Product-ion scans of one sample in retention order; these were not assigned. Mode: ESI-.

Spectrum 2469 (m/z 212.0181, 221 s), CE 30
```
* 92.049:31
* 134.027:5
* 136.043:22
* 141.000:28
* 146.096:46
* 148.112:100
* 156.012:20
```

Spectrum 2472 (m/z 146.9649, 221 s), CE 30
```
* 74.164:93
* 79.465:99
* 81.228:87
* 87.631:100
```

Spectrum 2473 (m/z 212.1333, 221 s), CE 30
```
* 92.049:26
* 134.027:6
* 136.043:20
* 141.000:29
* 146.097:47
* 148.112:100
* 156.011:19
```

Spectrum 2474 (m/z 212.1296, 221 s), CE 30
```
* 92.049:27
* 136.043:22
* 141.000:28
* 146.096:48
* 148.112:100
* 156.011:18
```

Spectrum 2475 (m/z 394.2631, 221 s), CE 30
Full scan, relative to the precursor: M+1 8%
```
* 74.087:97
* 123.945:89
* 370.281:100
* 386.176:100
```

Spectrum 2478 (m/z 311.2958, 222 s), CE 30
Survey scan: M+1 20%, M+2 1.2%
```
* 77.822:1
* 311.296:100
```

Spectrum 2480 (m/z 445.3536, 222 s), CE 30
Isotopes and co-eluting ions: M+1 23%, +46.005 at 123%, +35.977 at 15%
```
* 72.002:2
* 167.042:2
* 291.030:3
* 313.257:5
* 331.268:22
* 445.354:100
```

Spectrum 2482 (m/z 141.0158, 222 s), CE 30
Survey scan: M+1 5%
```
* 72.111:22
* 83.979:21
* 101.622:22
* 118.733:23
* 141.020:100
```

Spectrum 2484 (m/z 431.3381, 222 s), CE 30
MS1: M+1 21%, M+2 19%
```
* 289.057:67
* 304.240:100
* 413.195:62
```

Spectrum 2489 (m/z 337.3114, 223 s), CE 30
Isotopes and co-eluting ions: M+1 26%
```
* 337.219:1
* 337.238:1
* 337.311:100
* 337.410:1
```

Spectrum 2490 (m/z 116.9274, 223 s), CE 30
```
* 90.008:2
* 92.044:1
* 99.925:25
* 116.927:100
```

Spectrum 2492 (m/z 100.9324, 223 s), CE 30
```
* 99.925:73
* 100.932:100
```

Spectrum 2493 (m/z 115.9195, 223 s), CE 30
```
* 75.013:5
* 89.013:46
* 91.045:5
* 99.924:11
* 115.919:100
```

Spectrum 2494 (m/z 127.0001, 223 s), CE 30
```
* 100.409:100
```

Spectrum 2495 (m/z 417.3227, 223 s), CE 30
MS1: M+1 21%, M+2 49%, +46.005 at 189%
```
* 97.499:75
* 105.070:65
* 137.967:65
* 220.685:83
* 220.706:100
* 222.490:70
```

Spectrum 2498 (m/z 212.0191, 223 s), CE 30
```
* 92.049:31
* 136.043:22
* 141.001:32
* 146.097:47
* 148.112:100
* 156.012:21
```

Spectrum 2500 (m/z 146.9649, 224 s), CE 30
```
* 98.395:77
* 109.503:86
* 113.995:100
```

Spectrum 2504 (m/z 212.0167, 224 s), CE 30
```
* 92.049:27
* 134.027:6
* 136.043:22
* 141.000:30
* 146.096:43
* 148.112:100
* 156.012:20
```

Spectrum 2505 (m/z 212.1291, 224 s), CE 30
```
* 92.049:26
* 134.027:5
* 136.043:17
* 141.001:27
* 146.097:39
* 148.112:100
* 156.012:18
```

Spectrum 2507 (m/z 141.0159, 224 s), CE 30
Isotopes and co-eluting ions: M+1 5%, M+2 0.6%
```
* 121.634:100
```

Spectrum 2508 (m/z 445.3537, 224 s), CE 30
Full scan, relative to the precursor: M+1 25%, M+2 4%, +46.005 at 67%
```
* 168.971:2
* 304.253:4
* 313.259:9
* 331.268:15
* 422.373:2
* 427.501:2
* 445.355:100
```

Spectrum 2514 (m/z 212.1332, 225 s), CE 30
```
* 92.049:30
* 134.027:5
* 136.043:20
* 141.001:29
* 146.097:46
* 148.112:100
* 156.012:19
```

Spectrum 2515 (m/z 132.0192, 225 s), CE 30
```
* 72.881:26
* 77.013:100
* 78.938:26
* 87.979:23
* 91.029:58
* 96.985:28
```

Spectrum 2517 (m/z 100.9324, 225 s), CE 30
```
* 91.862:1
* 100.932:100
```

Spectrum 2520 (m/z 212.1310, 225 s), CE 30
```
* 92.049:27
* 134.027:7
* 136.043:21
* 141.001:31
* 146.097:47
* 148.112:100
* 156.012:19
```

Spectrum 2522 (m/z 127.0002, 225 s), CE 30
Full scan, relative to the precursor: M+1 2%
```
* 76.790:93
* 83.729:100
* 83.979:94
* 92.201:97
* 93.635:96
* 97.977:86
* 99.758:95
```

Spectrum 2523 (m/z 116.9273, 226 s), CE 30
```
* 90.008:5
* 99.925:22
* 116.927:100
```

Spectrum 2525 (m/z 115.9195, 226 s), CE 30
```
* 89.013:43
* 99.925:24
* 115.920:100
```

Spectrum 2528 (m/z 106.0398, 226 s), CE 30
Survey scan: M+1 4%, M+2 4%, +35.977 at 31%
```
* 74.842:3
* 83.889:3
* 89.291:3
* 94.555:3
* 106.040:100
```

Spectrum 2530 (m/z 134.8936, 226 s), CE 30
```
* 99.925:2
* 134.894:100
```

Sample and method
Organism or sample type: Homo sapiens
MS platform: Thermo Q Exactive HF hybrid Orbitrap
Preparation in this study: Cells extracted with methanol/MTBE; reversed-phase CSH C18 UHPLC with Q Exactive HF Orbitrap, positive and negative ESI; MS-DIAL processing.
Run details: method: reversed phase C18, negative mode; treatment: fatty acid supplementation; time: 12 days; mass range: lowmz; material: iPSC-derived cardiomyocytes; genotype: HADHA mutant
Dataset: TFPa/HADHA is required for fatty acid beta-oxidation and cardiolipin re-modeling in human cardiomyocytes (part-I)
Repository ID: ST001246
